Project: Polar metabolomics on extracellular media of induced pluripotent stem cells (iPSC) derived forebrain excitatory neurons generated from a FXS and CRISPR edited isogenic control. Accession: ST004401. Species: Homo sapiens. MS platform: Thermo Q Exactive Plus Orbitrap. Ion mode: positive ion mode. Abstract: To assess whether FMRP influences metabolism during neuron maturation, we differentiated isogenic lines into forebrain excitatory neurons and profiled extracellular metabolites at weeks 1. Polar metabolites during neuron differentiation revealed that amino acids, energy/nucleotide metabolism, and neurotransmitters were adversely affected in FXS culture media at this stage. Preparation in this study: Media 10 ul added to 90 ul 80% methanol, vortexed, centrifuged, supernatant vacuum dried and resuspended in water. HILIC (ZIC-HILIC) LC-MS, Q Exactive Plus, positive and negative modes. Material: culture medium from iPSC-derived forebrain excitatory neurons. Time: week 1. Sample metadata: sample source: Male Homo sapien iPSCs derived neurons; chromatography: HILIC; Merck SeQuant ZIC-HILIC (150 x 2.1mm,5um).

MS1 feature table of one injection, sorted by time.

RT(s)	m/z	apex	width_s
528	135.067	1.3e5	16
528	600.283	1.1e5	26
528	260.055	9.5e4	16
528	360.086	8.1e4	14
528	199.986	7.6e4	25
528	219.029	6.3e4	14
528	358.113	6.0e4	13
528	110.077	5.5e4	16
528	509.093	5.0e4	14
528	267.050	4.8e4	10
528	225.033	4.7e4	16
528	235.059	4.7e4	10
528	128.107	4.4e4	94
528	339.106	4.2e4	10
528	267.012	4.0e4	10
528	185.165	3.5e4	14
529	156.082	3.9e5	23
529	367.164	3.1e5	23
529	263.146	2.4e5	138
529	198.088	1.6e5	16
529	170.081	1.1e5	41
529	118.082	1.0e5	48
529	600.135	7.0e4	23
529	340.111	5.3e4	14
529	283.089	5.3e4	26
529	94.049	3.3e4	13
531	179.154	1.9e5	41
531	203.223	1.6e5	103
531	175.119	6.5e4	25
531	265.154	5.5e4	17
531	185.023	4.8e4	26
531	203.154	4.5e4	15
531	236.164	4.2e4	12
531	194.137	3.5e4	45
531	254.175	3.3e4	9
532	156.071	3.0e5	25
532	146.165	1.8e5	97
532	156.087	1.0e5	58
532	461.139	8.7e4	23
532	583.276	4.9e4	29
532	427.154	4.0e4	13
532	272.185	3.4e4	90
532	132.056	3.1e4	19
534	159.076	1.4e5	15
534	176.103	1.0e5	13
534	109.102	4.3e4	30
534	182.023	4.0e4	39
534	183.078	2.8e4	28
535	196.039	4.7e4	30
535	186.112	4.3e4	12
535	131.082	2.8e4	36
537	168.012	7.5e4	19
537	108.056	5.9e4	94
537	183.989	5.3e4	12
537	226.082	5.2e4	16
537	209.038	4.3e4	26
537	115.964	3.4e4	52
537	135.077	3.3e4	23
537	198.124	2.9e4	10
538	189.994	7.1e4	17
538	225.016	5.7e4	13
538	205.971	5.1e4	17
538	266.087	4.9e4	9
538	166.123	3.8e4	26
538	287.017	3.8e4	45
538	280.162	3.5e4	26
538	234.054	3.3e4	23
538	156.981	3.2e4	7
538	105.070	2.5e4	10
540	124.041	1.9e5	9
540	148.133	1.0e5	15
540	138.058	5.0e4	12
540	180.138	3.9e4	49
540	353.207	3.8e4	60
540	185.128	3.5e4	36
540	174.149	3.0e4	16
540	238.118	2.7e4	12
541	237.164	3.8e4	76
541	143.040	2.7e4	41
541	151.062	2.6e4	9
543	70.066	2.3e5	32
544	195.974	4.8e4	25
544	132.077	3.8e4	10
544	135.081	3.0e4	7
544	142.098	2.4e4	12
545	164.128	3.8e4	25
545	84.056	3.2e4	13
545	146.060	3.1e4	38
547	128.954	4.0e5	26
547	118.082	1.2e5	26
547	144.928	5.3e4	29
547	260.076	4.7e4	16
547	167.081	4.2e4	61
547	340.061	4.2e4	10
547	88.087	3.7e4	49
547	158.084	3.6e4	12
547	146.118	3.1e4	29
547	238.144	2.7e4	20
548	296.098	2.6e5	13
548	122.006	1.1e5	25
548	197.009	6.8e4	29
548	288.191	4.6e4	16
548	235.050	4.2e4	28
548	275.091	2.8e4	16
548	253.984	2.8e4	26
548	168.149	2.4e4	10
550	278.087	1.7e5	12
550	124.041	1.6e5	20
550	192.033	1.5e5	26
550	181.031	6.1e4	25
550	318.079	6.0e4	13
550	126.103	3.7e4	35
550	226.936	2.9e4	17
550	170.065	2.9e4	33
551	137.984	9.5e4	23
551	251.989	7.8e4	29
551	202.922	7.6e4	25
551	218.039	7.5e4	29
551	219.073	7.0e4	26
551	136.950	6.9e4	25
551	120.972	6.4e4	23
551	162.929	6.0e4	22
551	96.958	5.7e4	26
551	258.031	4.2e4	20
551	254.021	4.1e4	45
551	235.996	3.7e4	7
551	121.084	3.2e4	20
551	221.074	3.1e4	25
551	152.107	2.9e4	13
551	153.077	2.6e4	19
551	108.081	2.5e4	22
553	155.982	6.1e4	23
553	298.053	4.5e4	17
553	234.016	4.0e4	25
553	169.142	3.6e4	49
553	405.199	3.6e4	17
553	199.015	2.9e4	16
553	173.129	2.4e4	10
553	140.986	2.3e4	7
554	201.160	3.5e4	55
554	83.086	3.3e4	28
554	103.055	2.5e4	20
556	186.944	9.4e4	20
556	146.027	7.8e4	23
556	269.211	3.9e4	65
556	220.920	3.4e4	16
556	154.050	3.4e4	17
556	105.074	3.2e4	20
556	175.098	2.8e4	16
556	159.100	2.6e4	6
556	116.002	2.3e4	6
557	109.101	4.1e4	20
557	150.027	3.1e4	12
557	215.158	3.1e4	70
559	170.129	4.6e4	68
559	143.049	3.7e4	39
559	234.149	2.7e4	7
560	118.083	9.5e4	42
560	279.101	3.1e4	19
560	151.062	2.1e4	10
561	123.055	3.7e5	28
561	394.145	2.7e5	12
561	118.092	8.3e4	6
561	111.069	8.1e4	13
561	416.127	7.4e4	12
561	104.037	3.1e4	20
561	160.133	2.3e4	9
563	172.169	3.7e4	87
563	164.070	3.3e4	10
563	276.961	3.0e4	6
563	206.067	2.9e4	22
563	218.113	2.5e4	7
563	188.129	2.5e4	23
563	113.035	2.4e4	15
564	263.013	1.4e5	15
564	284.995	7.3e4	12
564	394.070	2.8e4	29
564	199.015	2.5e4	10
566	249.045	1.6e5	15
566	243.027	6.6e4	13
566	72.045	5.2e4	78
566	234.054	4.6e4	15
566	170.117	3.5e4	15
566	173.129	3.4e4	12
566	89.060	3.0e4	38
566	235.984	3.0e4	9
567	323.108	1.2e5	16
567	110.068	6.4e4	36
567	134.081	3.3e4	28
567	142.098	2.7e4	15
569	111.068	1.1e5	7
569	110.075	7.3e4	13
569	212.105	4.7e4	12
569	187.108	4.2e4	26
569	271.027	3.6e4	6
570	156.058	7.7e4	13
570	156.098	5.1e4	19
570	179.093	3.7e4	39
570	457.043	3.6e4	12
570	300.119	3.4e4	9
